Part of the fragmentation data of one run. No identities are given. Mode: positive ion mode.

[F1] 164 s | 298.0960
peak	Peak m/z	intensity
1	68.039	14.3
2	97.034	15.1
3	110.064	11.8
4	113.030	12.0
5	119.035	28.9
6	130.083	9.7
7	136.058	100.0
8	136.093	15.7
9	137.045	13.0
10	137.062	12.2
11	140.047	10.1
12	140.832	11.4
13	145.029	13.6
14	164.088	14.9
15	180.088	14.1
16	188.055	12.8
17	230.114	15.3
18	241.119	11.6
19	252.104	12.4
20	261.125	10.9
21	282.088	10.3
22	290.076	13.8

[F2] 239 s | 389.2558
peak	Peak m/z	intensity
1	77.034	15.3
2	85.080	17.0
3	129.055	13.0
4	129.103	13.0
5	135.079	11.9
6	143.087	12.1
7	149.021	100.0
8	149.045	11.7
9	149.105	12.3
10	150.023	20.4
11	167.156	12.7
12	202.111	11.9
13	206.139	12.7
14	214.934	13.6
15	216.118	21.2
16	245.149	11.9
17	274.175	25.3
18	287.088	13.4
19	324.207	18.9
20	333.032	13.2
21	354.176	14.2
22	372.234	13.0

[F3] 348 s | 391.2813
peak	Peak m/z	intensity
1	121.021	11.1
2	132.081	8.8
3	133.063	7.9
4	145.046	9.2
5	149.020	100.0
6	150.025	10.1
7	168.088	10.1
8	172.041	8.8
9	176.014	8.6
10	179.111	11.3
11	210.063	13.5
12	225.160	7.9
13	235.071	12.0
14	245.155	8.6
15	246.140	9.6
16	262.962	9.2
17	270.936	8.4
18	275.104	9.9
19	293.005	8.3
20	353.189	11.4
21	354.143	11.1
22	391.283	9.9

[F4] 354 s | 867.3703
peak	Peak m/z	intensity
1	217.137	6.1
2	256.319	5.5
3	329.100	5.7
4	347.182	5.6
5	349.092	6.8
6	422.399	5.9
7	432.889	6.3
8	437.187	34.7
9	438.193	5.9
10	453.166	100.0
11	454.174	34.8
12	455.170	6.9
13	456.173	6.4
14	456.220	6.7
15	457.146	6.8
16	505.066	5.5
17	565.188	7.6
18	570.973	7.9
19	607.560	7.2
20	715.309	6.1
21	782.474	5.8
22	789.026	5.8

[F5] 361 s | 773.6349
peak	Peak m/z	intensity
1	115.083	27.6
2	116.090	6.6
3	116.105	7.2
4	119.079	7.1
5	129.103	6.5
6	157.097	12.5
7	263.023	7.0
8	301.139	6.0
9	351.304	18.8
10	369.310	40.7
11	370.295	12.6
12	387.321	100.0
13	387.386	7.2
14	388.326	11.9
15	389.327	12.0
16	404.099	6.0
17	430.729	6.1
18	430.981	6.8
19	431.369	6.8
20	437.191	24.9
21	438.196	7.9
22	491.938	6.4

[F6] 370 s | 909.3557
peak	Peak m/z	intensity
1	226.917	7.8
2	277.095	7.5
3	291.205	7.0
4	300.084	8.1
5	347.189	7.9
6	374.758	7.3
7	379.340	7.6
8	437.195	100.0
9	438.201	19.1
10	440.195	7.8
11	445.101	9.0
12	491.133	9.8
13	491.191	7.8
14	492.226	7.8
15	493.248	7.9
16	495.158	13.1
17	496.245	25.6
18	497.035	7.2
19	499.169	12.2
20	500.167	17.0
21	629.534	7.8
22	815.432	7.8

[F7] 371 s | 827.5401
peak	Peak m/z	intensity
1	115.082	9.4
2	116.090	4.7
3	133.093	4.4
4	158.092	3.5
5	184.070	12.8
6	281.997	4.2
7	291.004	3.5
8	360.149	3.9
9	377.316	5.6
10	395.325	17.1
11	396.326	6.1
12	399.254	3.8
13	407.186	3.8
14	413.336	71.3
15	414.342	16.0
16	415.352	5.0
17	433.005	3.7
18	435.316	4.2
19	437.192	100.0
20	438.193	12.8
21	439.191	8.9
22	649.612	3.8

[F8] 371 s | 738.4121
peak	Peak m/z	intensity
1	86.092	13.2
2	159.096	12.4
3	162.053	11.9
4	175.034	11.0
5	184.075	23.8
6	226.854	10.1
7	275.123	11.5
8	315.007	10.1
9	323.127	11.9
10	324.209	100.0
11	324.277	12.4
12	325.206	42.4
13	326.209	32.5
14	365.313	11.7
15	415.199	9.9
16	434.947	11.3
17	437.191	77.1
18	438.194	19.9
19	453.182	10.8
20	455.167	9.7
21	550.186	11.9
22	612.120	12.1

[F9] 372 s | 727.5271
peak	Peak m/z	intensity
1	103.119	7.0
2	123.127	8.3
3	169.954	7.8
4	225.166	7.0
5	235.117	9.4
6	281.140	8.7
7	296.304	6.4
8	311.269	8.9
9	313.179	6.8
10	313.320	100.0
11	314.321	24.1
12	314.370	8.2
13	327.286	6.6
14	337.191	6.9
15	437.190	45.5
16	438.196	7.2
17	496.245	6.8
18	502.225	6.5
19	565.520	7.2
20	580.954	6.6
21	621.253	8.6
22	628.363	6.8

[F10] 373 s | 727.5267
peak	Peak m/z	intensity
1	118.084	11.5
2	185.166	8.9
3	279.197	9.2
4	282.913	11.0
5	294.284	12.0
6	297.300	14.2
7	313.320	100.0
8	314.324	44.0
9	315.313	9.1
10	316.275	9.7
11	317.198	11.0
12	357.961	11.4
13	437.190	50.7
14	439.203	10.7
15	455.134	9.4
16	470.292	8.7
17	471.236	9.1
18	477.253	9.4
19	542.178	9.2
20	582.263	9.4
21	615.144	8.9
22	712.394	8.9

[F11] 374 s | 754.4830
peak	Peak m/z	intensity
1	199.173	5.6
2	212.119	5.0
3	314.291	5.7
4	334.340	5.9
5	336.254	10.5
6	337.116	5.4
7	339.180	6.9
8	343.332	8.4
9	344.653	6.6
10	427.243	4.8
11	427.526	5.1
12	437.191	100.0
13	438.194	18.2
14	439.199	7.9
15	439.246	6.6
16	453.181	6.5
17	496.255	5.3
18	511.187	5.0
19	529.135	8.2
20	575.195	6.4
21	594.946	6.1
22	613.267	6.7

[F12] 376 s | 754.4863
peak	Peak m/z	intensity
1	166.015	6.7
2	184.071	8.7
3	186.073	6.8
4	237.117	7.6
5	244.912	5.6
6	265.862	7.2
7	330.111	6.1
8	339.212	7.5
9	343.333	7.6
10	394.933	7.5
11	412.292	6.8
12	422.963	6.2
13	429.171	6.5
14	436.142	6.1
15	437.193	100.0
16	437.260	6.4
17	437.304	7.0
18	438.198	35.3
19	439.199	12.2
20	515.366	7.0
21	564.216	6.9
22	660.208	6.3

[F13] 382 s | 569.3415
peak	Peak m/z	intensity
1	107.073	6.1
2	123.116	5.7
3	141.063	6.2
4	154.088	6.1
5	156.044	5.6
6	166.040	6.5
7	176.827	6.5
8	239.182	6.4
9	294.166	94.9
10	294.985	6.1
11	295.172	10.2
12	296.175	8.7
13	298.161	63.1
14	336.936	6.0
15	361.316	6.3
16	365.188	7.5
17	437.195	8.8
18	441.217	8.1
19	469.063	5.8
20	551.335	16.9
21	552.330	8.4
22	569.339	100.0

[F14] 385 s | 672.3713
peak	Peak m/z	intensity
1	85.071	13.2
2	110.849	19.0
3	162.071	30.5
4	167.982	11.7
5	177.160	12.5
6	241.129	12.3
7	249.161	16.5
8	252.271	12.8
9	276.018	12.1
10	296.195	12.1
11	297.932	12.3
12	309.223	12.1
13	334.083	13.4
14	339.213	14.1
15	339.289	100.0
16	340.290	39.8
17	369.306	13.6
18	380.048	12.8
19	442.948	12.3
20	451.253	11.9
21	508.273	14.3
22	580.824	11.9

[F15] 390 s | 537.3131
peak	Peak m/z	intensity
1	98.983	11.6
2	109.096	8.8
3	128.030	10.1
4	152.032	19.1
5	175.068	10.1
6	240.163	11.9
7	259.143	12.2
8	280.150	44.3
9	281.152	17.3
10	282.281	9.9
11	313.210	10.9
12	322.266	9.1
13	336.155	9.9
14	363.294	11.7
15	375.258	10.1
16	393.125	9.3
17	459.222	10.3
18	461.192	15.8
19	466.320	9.8
20	519.312	15.0
21	519.376	9.6
22	537.315	100.0

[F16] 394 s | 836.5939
peak	Peak m/z	intensity
1	99.076	6.1
2	184.071	23.5
3	185.071	6.0
4	272.295	5.4
5	284.191	6.0
6	311.260	5.6
7	313.266	5.8
8	357.070	5.3
9	403.668	5.8
10	433.240	6.1
11	450.211	5.1
12	462.196	5.1
13	537.259	6.5
14	537.316	100.0
15	537.389	9.3
16	538.318	42.3
17	539.322	7.6
18	541.201	5.1
19	579.539	6.0
20	647.597	9.0
21	654.963	5.0
22	710.336	6.7

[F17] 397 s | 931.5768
peak	Peak m/z	intensity
1	198.052	8.7
2	216.060	5.4
3	269.289	4.9
4	284.926	5.9
5	313.270	9.0
6	314.284	5.1
7	325.273	29.6
8	326.270	6.0
9	326.343	5.5
10	339.934	5.4
11	448.280	18.4
12	449.280	5.5
13	466.042	5.0
14	466.292	100.0
15	467.297	18.5
16	476.273	6.4
17	478.284	7.0
18	488.273	8.9
19	537.314	12.6
20	538.317	8.7
21	539.311	6.5
22	605.335	6.8

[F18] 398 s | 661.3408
peak	Peak m/z	intensity
1	134.998	9.2
2	146.977	8.2
3	184.063	8.8
4	218.077	49.6
5	218.110	8.0
6	239.120	11.2
7	264.150	8.3
8	272.059	8.2
9	276.768	8.0
10	281.087	11.6
11	283.913	7.9
12	301.974	7.9
13	316.060	26.0
14	324.202	11.6
15	325.206	8.0
16	334.068	100.0
17	335.068	20.5
18	339.291	23.0
19	347.178	10.6
20	350.267	12.4
21	351.260	8.0
22	661.344	11.8

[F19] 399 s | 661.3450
peak	Peak m/z	intensity
1	120.961	9.7
2	149.019	6.6
3	178.088	7.1
4	192.988	6.5
5	197.075	8.2
6	218.078	39.9
7	219.077	13.1
8	236.083	19.1
9	254.141	7.0
10	277.926	6.9
11	316.055	22.9
12	328.290	6.6
13	334.066	100.0
14	335.067	10.6
15	350.267	13.3
16	361.316	14.7
17	362.148	6.9
18	367.135	6.6
19	371.161	6.8
20	583.385	6.6
21	655.360	6.8
22	661.344	12.5

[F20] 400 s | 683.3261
peak	Peak m/z	intensity
1	124.933	11.2
2	135.118	8.0
3	186.143	12.4
4	338.044	9.9
5	349.285	9.2
6	351.223	10.8
7	351.257	8.3
8	352.226	10.8
9	356.048	100.0
10	357.047	18.2
11	366.347	9.0
12	372.031	10.4
13	423.143	9.0
14	426.203	10.3
15	452.216	8.1
16	471.257	10.8
17	476.181	8.1
18	498.261	10.8
19	501.116	8.9
20	510.265	8.9
21	615.292	9.0
22	639.308	9.9

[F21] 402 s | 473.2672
peak	Peak m/z	intensity
1	76.924	3.5
2	120.958	9.8
3	145.998	5.5
4	166.055	3.6
5	176.989	6.7
6	194.999	4.1
7	197.086	4.4
8	247.020	3.4
9	308.949	5.6
10	313.275	21.9
11	316.929	3.9
12	328.174	3.5
13	369.986	3.8
14	389.731	3.4
15	415.221	12.6
16	433.232	100.0
17	434.238	10.4
18	446.246	3.6
19	449.193	6.5
20	467.207	4.0
21	470.329	5.3
22	471.322	4.3

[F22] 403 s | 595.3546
peak	Peak m/z	intensity
1	99.040	12.9
2	128.028	11.6
3	168.022	12.3
4	185.190	12.0
5	225.162	11.2
6	294.168	32.7
7	295.168	18.6
8	298.163	31.1
9	310.313	11.4
10	320.189	13.6
11	324.180	74.1
12	325.179	25.7
13	327.328	17.5
14	331.760	11.0
15	339.293	13.6
16	355.944	11.2
17	449.198	12.3
18	457.201	12.0
19	469.279	12.0
20	546.383	16.4
21	577.342	14.3
22	595.352	100.0

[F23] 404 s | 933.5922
peak	Peak m/z	intensity
1	282.278	8.3
2	313.274	27.7
3	314.277	9.0
4	339.289	100.0
5	340.289	31.2
6	341.292	7.6
7	391.212	5.5
8	393.243	5.7
9	416.224	5.9
10	416.342	5.0
11	433.224	6.4
12	436.279	11.7
13	454.292	49.0
14	455.296	20.1
15	462.292	5.1
16	476.275	27.7
17	477.275	10.8
18	478.277	5.8
19	480.304	37.5
20	481.311	13.9
21	518.314	5.8
22	525.692	5.2

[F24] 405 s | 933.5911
peak	Peak m/z	intensity
1	216.063	20.0
2	282.284	12.9
3	308.295	12.5
4	313.269	18.8
5	339.287	100.0
6	340.291	21.1
7	341.296	11.8
8	436.284	11.8
9	454.291	44.1
10	456.297	11.4
11	476.273	29.3
12	477.280	15.2
13	480.308	34.5
14	481.309	19.8
15	482.351	13.0
16	498.249	11.2
17	502.291	11.4
18	518.258	14.5
19	576.301	10.9
20	607.359	12.5
21	724.295	13.0
22	832.601	11.1

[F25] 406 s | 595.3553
peak	Peak m/z	intensity
1	81.078	3.4
2	99.040	4.6
3	104.101	3.5
4	119.082	3.5
5	128.033	3.3
6	217.216	3.7
7	221.139	3.9
8	250.969	4.2
9	261.166	3.8
10	280.152	5.9
11	294.168	33.2
12	295.166	12.6
13	298.162	24.1
14	320.180	28.5
15	321.185	5.0
16	324.177	23.0
17	325.183	6.4
18	340.033	3.5
19	424.215	3.5
20	473.184	3.3
21	577.342	13.7
22	595.356	100.0

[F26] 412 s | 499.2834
peak	Peak m/z	intensity
1	120.958	8.2
2	140.064	3.3
3	184.070	10.2
4	186.070	3.3
5	299.148	3.3
6	308.950	3.3
7	313.271	15.7
8	339.289	12.0
9	342.354	3.6
10	364.964	4.5
11	439.057	3.6
12	441.239	22.9
13	442.239	4.2
14	459.248	100.0
15	459.384	3.4
16	460.251	11.4
17	475.214	8.3
18	475.277	4.6
19	476.230	4.8
20	484.277	4.2
21	496.340	4.9
22	497.342	3.5

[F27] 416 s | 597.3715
peak	Peak m/z	intensity
1	81.060	13.7
2	128.033	16.7
3	209.081	13.7
4	239.166	23.8
5	294.166	32.9
6	295.168	18.5
7	298.131	12.3
8	298.161	34.2
9	304.109	13.5
10	322.199	50.0
11	323.200	24.4
12	324.250	14.4
13	326.195	24.6
14	327.275	14.0
15	328.109	13.3
16	336.039	12.5
17	369.161	12.7
18	385.177	11.9
19	387.330	15.0
20	451.287	13.1
21	579.355	18.3
22	597.373	100.0

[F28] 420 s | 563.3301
peak	Peak m/z	intensity
1	133.081	5.1
2	144.101	5.3
3	154.938	6.6
4	181.157	5.2
5	208.082	5.6
6	212.093	6.5
7	221.068	5.8
8	246.302	6.8
9	280.152	30.5
10	281.155	15.4
11	286.307	5.1
12	288.158	6.3
13	297.123	5.9
14	297.181	5.7
15	304.210	5.4
16	306.165	18.8
17	443.764	5.0
18	466.845	7.1
19	476.298	15.2
20	489.173	5.7
21	545.318	7.5
22	563.330	100.0

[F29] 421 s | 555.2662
peak	Peak m/z	intensity
1	124.033	11.5
2	136.084	12.1
3	142.047	12.7
4	167.038	11.7
5	175.024	11.3
6	176.782	11.7
7	192.183	14.1
8	198.973	63.9
9	204.082	11.5
10	232.975	11.3
11	249.165	12.5
12	266.174	14.1
13	286.313	13.7
14	342.082	14.1
15	356.210	11.9
16	369.287	12.3
17	463.217	100.0
18	464.223	27.5
19	497.234	12.5
20	532.129	12.3
21	541.400	11.1
22	555.272	28.1

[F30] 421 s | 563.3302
peak	Peak m/z	intensity
1	100.945	7.7
2	128.025	6.3
3	184.069	7.7
4	222.083	4.1
5	262.138	7.2
6	280.151	38.9
7	281.163	5.1
8	282.154	4.1
9	288.158	6.7
10	295.086	4.1
11	302.074	4.1
12	306.166	43.4
13	307.169	12.9
14	321.086	4.1
15	415.815	4.8
16	436.155	4.4
17	476.297	21.2
18	477.299	5.6
19	491.189	6.0
20	527.310	4.3
21	545.318	13.5
22	563.328	100.0

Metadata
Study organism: Homo sapiens
Mass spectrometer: maXis
Preparation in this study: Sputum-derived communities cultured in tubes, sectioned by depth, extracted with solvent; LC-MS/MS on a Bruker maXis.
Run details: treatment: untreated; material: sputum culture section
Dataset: 3D WinCF Tubes
